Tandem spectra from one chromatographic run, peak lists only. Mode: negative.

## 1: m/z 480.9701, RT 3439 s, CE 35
462.3187:62 445.2964:53 444.5334:47 436.1401:38 435.2829:100 434.2502:25 419.4888:25 412.8916:51 389.0373:30 384.3022:43 376.3632:33 331.1380:80 321.3727:33 281.2452:47

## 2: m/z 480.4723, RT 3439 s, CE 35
462.3740:67 461.0872:77 459.8091:39 445.2360:25 443.9307:77 442.1290:42 436.0181:42 434.2725:87 367.2650:36 364.2943:26 311.2116:30 280.9842:100 213.8696:29 169.0286:77

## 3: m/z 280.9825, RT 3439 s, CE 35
265.0061:100 263.1900:82 253.2319:4 245.0908:4 237.0587:46 235.0173:8 221.1345:3 197.0495:2 192.9879:3 183.0803:4 175.1827:3 152.8564:3

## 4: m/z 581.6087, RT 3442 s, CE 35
563.8804:55 562.2184:28 541.1701:31 539.3066:32 537.4085:20 536.0086:32 535.0760:100 528.0049:42 523.4902:27 522.2812:19 470.2388:30 457.0456:27 349.1014:21 181.0927:26

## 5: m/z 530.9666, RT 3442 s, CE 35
522.6696:46 512.6726:78 495.4831:18 485.0635:64 483.7847:16 473.4586:19 471.3270:40 462.8124:54 456.8312:14 434.0430:22 380.9843:52 331.0213:27 309.8412:19 281.0129:100

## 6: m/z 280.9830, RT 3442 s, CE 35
265.1113:100 263.0997:52 260.9479:2 254.2632:3 237.0771:58 235.0080:10 219.0006:4 192.9280:3

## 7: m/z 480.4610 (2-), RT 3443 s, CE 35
472.7882:23 463.0453:26 462.2438:96 445.1172:30 443.2657:26 437.1548:53 436.3174:50 435.2238:100 410.2649:30 365.1680:25 332.0506:29 280.9515:49 219.1471:32 169.0267:19

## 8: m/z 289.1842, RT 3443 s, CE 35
273.0826:3 271.1404:100 245.1010:4

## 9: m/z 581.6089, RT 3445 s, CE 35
563.4290:100 551.1586:20 549.1697:31 545.1968:26 536.7865:60 534.8105:67 528.3098:30 523.5031:24 521.0671:46 494.0739:47 445.0597:41 380.9885:33 330.7422:35 281.0802:35

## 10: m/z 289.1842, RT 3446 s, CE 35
273.2905:4 271.1604:100 245.2089:2

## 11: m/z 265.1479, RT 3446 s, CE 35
247.0798:24 245.2533:4 243.2000:5 238.0297:6 236.9000:4 222.9509:7 221.0774:40 218.9603:5 192.9974:5 189.2060:3 166.7922:3 138.9146:2 96.9851:100

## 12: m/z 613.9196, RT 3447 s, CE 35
596.0942:89 584.6516:100 583.6589:55 570.2230:63 568.3797:29 567.5916:100 564.5989:37 546.4189:33 537.4109:48 523.8647:69 508.0805:98 477.2377:49 475.2059:55 433.1888:63

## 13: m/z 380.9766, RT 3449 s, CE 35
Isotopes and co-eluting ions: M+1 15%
363.2844:100 362.4292:73 361.0203:35 354.0045:16 344.1078:16 342.8999:15 337.3281:31 322.8739:45 321.2880:19 318.9616:23 317.0787:29 295.3330:25 284.7133:21 269.3103:28

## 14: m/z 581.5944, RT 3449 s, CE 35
563.3860:30 559.0538:24 546.2346:62 537.2400:56 535.5599:100 534.5893:33 523.3522:35 489.3170:23 480.4849:71 445.9435:25 331.0297:33 319.0798:25 281.0289:54 251.2004:26

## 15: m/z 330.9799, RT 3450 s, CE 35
313.2850:100 312.2563:16 295.2464:21 291.0128:7 287.2161:23 284.9767:19 271.1875:8 269.3165:19 255.0526:6 234.8413:17 232.0535:8 213.2682:4 182.9708:4 181.0645:8

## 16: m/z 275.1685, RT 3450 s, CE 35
257.2448:100 231.0125:2

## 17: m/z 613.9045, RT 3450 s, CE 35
597.2590:31 596.5549:53 595.4935:34 586.2308:26 578.1752:54 574.9386:27 569.7119:22 567.5606:100 555.4526:32 540.0223:17 468.1318:50 429.4160:25 345.2764:17 341.3832:25

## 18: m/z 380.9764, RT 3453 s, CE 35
363.2616:100 361.7904:23 349.3532:17 345.4120:14 341.2606:12 337.0811:62 335.1281:34 319.8435:9 319.2304:13 313.0323:16 300.9230:16 297.2120:15 265.1248:14 193.0913:10

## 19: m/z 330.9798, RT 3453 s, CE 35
313.3342:100 310.8607:7 287.3226:8 285.2091:23 284.1960:5 277.1405:4 269.9926:6 269.3141:14 266.9759:4 259.1597:4 251.2049:4 242.1317:4 235.0392:10 175.8729:3

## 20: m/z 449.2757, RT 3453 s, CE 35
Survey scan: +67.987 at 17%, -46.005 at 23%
432.2168:6 431.2048:7 429.1073:2 413.1471:3 403.1147:100 391.1994:8 387.9144:5 363.1017:3 361.7968:2 361.1855:4 331.8550:3 311.1935:19 259.2068:4

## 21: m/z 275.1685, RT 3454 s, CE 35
257.1700:100 231.0349:4

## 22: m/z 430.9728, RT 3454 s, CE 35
414.4877:23 413.1068:54 411.1330:27 393.0959:20 386.9983:100 385.2117:45 369.3201:15 368.6964:13 317.2490:17 313.2147:14 281.0827:63 214.7514:16 209.9308:14 168.9150:44

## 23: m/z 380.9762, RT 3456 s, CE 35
363.2095:75 362.3341:74 361.1055:60 341.0358:11 337.2205:100 335.1418:45 321.3071:30 319.0592:14 285.0540:21 274.7405:24 237.0302:11 229.2701:14 226.0776:11 118.9366:32

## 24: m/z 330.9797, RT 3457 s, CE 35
313.2715:100 295.2262:26 294.2782:12 287.1878:15 285.1395:24 272.9989:7 272.1924:4 271.1699:5 269.2335:11 235.0377:21 227.1581:4 225.0273:5 215.1468:6 181.0866:4

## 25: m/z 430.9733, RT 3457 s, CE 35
422.0333:12 415.3267:18 413.4373:48 412.7174:36 411.6941:26 387.2229:100 386.2781:15 385.0461:42 306.2931:19 301.0588:15 280.9360:55 238.1323:17 230.9952:12 169.0687:62

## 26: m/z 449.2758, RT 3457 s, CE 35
431.1953:24 414.2873:17 413.3779:9 411.9937:5 405.4075:12 403.1602:100 391.4236:9 387.2709:9 384.9545:7 373.3275:7 329.1061:8 311.3184:27 261.2032:4 182.8282:4

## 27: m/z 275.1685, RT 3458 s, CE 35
259.1913:3 257.2960:100 254.9774:2 228.8967:2

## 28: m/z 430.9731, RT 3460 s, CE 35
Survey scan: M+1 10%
421.8186:36 415.2431:23 412.9950:100 412.1322:66 403.1663:28 393.9696:23 386.9894:54 386.0492:27 385.1596:95 384.2704:34 372.9710:38 371.1485:27 350.9773:34 281.0127:75

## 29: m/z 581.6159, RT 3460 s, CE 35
563.3777:43 562.3603:60 536.9891:97 535.9214:12 534.9690:100 518.4825:21 500.9045:11 493.3714:12 485.0634:19 483.4033:16 480.9117:15 463.9125:14 381.1178:36 219.2078:11

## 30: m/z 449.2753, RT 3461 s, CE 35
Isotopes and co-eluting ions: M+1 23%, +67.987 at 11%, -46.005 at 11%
433.3471:4 431.2361:16 429.2230:3 421.3419:6 413.1461:4 407.4436:5 404.6611:8 403.2085:100 374.9810:2 329.2445:6 311.2612:27 269.3224:3

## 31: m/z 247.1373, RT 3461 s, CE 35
231.0360:3 229.1553:100

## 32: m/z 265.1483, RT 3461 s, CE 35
247.1759:16 246.0381:13 244.9772:13 236.8524:12 229.7400:3 223.2279:3 221.0797:67 219.0402:6 204.9618:3 203.0083:3 178.0408:5 170.9980:7 96.8945:100

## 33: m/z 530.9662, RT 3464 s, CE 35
521.4947:18 513.4556:50 512.4736:100 501.2969:18 495.0610:22 491.2823:39 487.5258:48 486.4937:38 485.0249:46 462.8792:30 457.1752:21 381.0859:71 331.0091:44 282.0855:16

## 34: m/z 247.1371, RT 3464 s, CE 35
229.1589:100

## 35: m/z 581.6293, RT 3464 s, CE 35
572.5816:22 563.7536:100 563.1272:39 560.9833:24 537.1544:32 535.6070:79 492.6630:18 439.9268:17 414.8614:30 331.1442:19 325.3975:17 309.3719:19 251.1385:14 228.8577:19

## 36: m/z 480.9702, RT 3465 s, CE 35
463.2881:100 445.2083:75 437.6844:77 434.4492:56 421.0071:32 412.6570:57 388.7603:39 331.2602:83 321.1850:29 280.9460:69 245.0556:89 231.1002:44 219.1940:26 168.8486:27

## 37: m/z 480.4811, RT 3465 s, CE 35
462.8960:58 461.9233:66 461.0743:59 460.1660:23 444.1779:100 435.7346:34 434.7903:42 434.0095:18 395.0773:24 378.1718:32 348.2239:22 331.1480:40 280.9982:59 279.0519:23

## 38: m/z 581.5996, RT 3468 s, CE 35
566.9699:22 564.9200:22 563.6325:32 562.9443:72 545.1276:37 536.1032:30 534.6799:100 523.2213:56 495.3250:33 491.7451:20 483.4486:27 430.9692:26 330.9559:78 281.1439:41

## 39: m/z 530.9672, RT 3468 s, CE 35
522.3479:36 513.3026:43 499.7600:46 494.2147:70 486.1187:34 485.2163:100 484.2051:71 459.7914:47 435.6603:53 381.1472:24 281.2025:72 272.2027:44 235.7327:34 185.0271:24

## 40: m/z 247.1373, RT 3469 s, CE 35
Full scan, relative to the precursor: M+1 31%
229.2334:100

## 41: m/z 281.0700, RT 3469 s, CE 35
265.0622:100 263.1213:54 253.0754:5 238.2039:3 237.0536:54 235.1528:5 219.2151:2 120.8545:3

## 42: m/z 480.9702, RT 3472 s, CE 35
471.9934:31 463.2051:67 462.2839:70 460.9963:36 452.4738:29 435.1303:37 434.4209:27 431.4717:29 418.3372:27 401.4785:26 385.0870:47 331.0570:48 281.0661:100 244.9807:29

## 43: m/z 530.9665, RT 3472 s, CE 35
513.1677:100 496.0068:23 495.1457:35 487.1837:23 485.2933:27 484.1664:54 464.4284:21 446.8530:20 400.4492:17 343.1927:30 281.0469:66 269.1355:28 255.1369:16 169.0868:16

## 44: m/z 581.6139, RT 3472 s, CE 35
563.7880:96 563.0255:36 536.9662:57 535.0362:61 519.5380:31 506.5546:100 492.6865:35 485.1116:37 451.1083:30 450.4395:30 375.9185:46 301.1404:35 281.0242:38 219.2117:30

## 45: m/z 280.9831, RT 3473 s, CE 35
265.1525:100 263.1100:71 254.9368:2 253.0425:6 252.0283:5 237.0198:42 234.9560:13 209.2148:9 169.0318:3

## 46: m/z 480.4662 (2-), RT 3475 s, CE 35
463.3188:100 458.0550:62 445.5664:31 444.3514:39 437.1931:31 435.0981:51 434.2725:50 401.3482:39 393.4257:30 385.3329:54 319.7207:38 281.2206:63 259.3419:52 169.0003:29

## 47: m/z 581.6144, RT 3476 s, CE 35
578.6343:16 567.8794:41 545.4733:53 537.7181:22 536.2803:47 535.0602:50 523.1556:36 512.6841:17 481.4473:39 431.0915:19 427.2360:19 381.1261:100 373.2427:16 331.1636:38

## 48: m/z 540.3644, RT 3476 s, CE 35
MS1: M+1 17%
523.2607:5 521.6379:5 520.1500:4 505.0676:2 504.0586:3 497.1166:7 495.9809:4 471.9446:5 456.8578:3 422.8817:3 367.3884:9 353.4261:100 339.2090:36 200.1799:6

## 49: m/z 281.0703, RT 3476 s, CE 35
266.1409:4 265.1181:100 263.0618:54 252.9559:2 239.0444:4 237.0101:35 234.8705:2 208.9807:2 138.9734:2

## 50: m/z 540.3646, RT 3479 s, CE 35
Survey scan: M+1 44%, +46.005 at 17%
523.2486:5 522.2680:8 508.2172:2 500.1928:4 493.8887:2 463.6579:2 451.8834:2 432.2238:3 383.1793:2 367.3726:7 353.2609:100 339.2805:47 186.1941:2

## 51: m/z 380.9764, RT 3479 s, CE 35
363.1768:100 362.2408:47 353.0132:7 344.9991:10 337.3939:11 336.1502:10 334.9533:9 327.3146:7 321.3720:7 319.2992:9 285.1877:16 277.2727:9 209.0155:10 118.9463:6

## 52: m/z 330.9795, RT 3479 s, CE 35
316.9509:3 313.2914:100 301.2810:4 294.7515:6 287.2144:12 285.0184:27 271.1057:4 269.2755:11 234.8189:7 226.9799:3 225.9915:3 224.8108:3 181.0222:4 98.1247:3

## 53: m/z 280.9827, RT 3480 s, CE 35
274.9724:5 265.0526:100 263.1142:48 253.1702:3 240.7729:2 236.9841:53 235.1328:6

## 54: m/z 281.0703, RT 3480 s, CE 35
266.2234:4 265.0170:100 263.1436:53 262.0275:3 236.9893:39 234.8153:7 221.1847:3 212.9431:3 209.2224:4

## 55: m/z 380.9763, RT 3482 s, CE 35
363.1266:100 362.1619:94 353.3985:14 345.1911:11 342.8488:13 341.0600:26 337.3376:34 335.1255:71 333.6986:12 319.2214:11 269.1325:12 253.2146:13 230.9895:43 119.0331:17

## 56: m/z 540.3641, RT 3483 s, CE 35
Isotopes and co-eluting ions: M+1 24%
523.4297:3 522.2006:3 494.8094:2 493.9976:8 467.2579:4 456.9149:5 444.2205:3 353.3201:100 339.3039:48 296.0946:2 292.7870:4

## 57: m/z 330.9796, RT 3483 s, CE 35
316.7637:8 314.0999:7 312.7254:100 302.9979:17 295.2180:30 288.9053:7 287.1357:19 284.9927:60 282.2678:7 272.3231:6 269.1823:24 243.2133:20 234.8873:30 201.1458:6

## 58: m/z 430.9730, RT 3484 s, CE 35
415.4635:18 413.1702:100 387.2705:26 386.4138:41 385.0746:94 373.4539:26 363.1451:14 358.2646:12 299.2078:20 282.2127:12 280.8386:36 270.0096:32 169.0328:58 154.9318:19

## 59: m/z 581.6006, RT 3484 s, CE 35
567.2731:25 560.9073:29 549.4291:25 545.7524:21 541.0156:21 538.2695:40 537.4229:22 535.2556:100 522.6609:17 512.8318:23 431.0864:35 381.1197:20 332.0163:47 331.0908:32

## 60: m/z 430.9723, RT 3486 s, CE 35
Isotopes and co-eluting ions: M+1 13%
412.9554:67 410.1606:33 401.0978:37 394.4543:49 390.9530:23 387.3231:63 385.2196:100 372.3427:25 371.3372:19 322.8616:27 301.2078:18 280.9833:65 272.9951:27 169.1375:49

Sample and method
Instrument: LTQ-FT (Thermo Fisher Scientific)
Sample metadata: blank or medium control
Dataset: LC-MS analysis of parsley
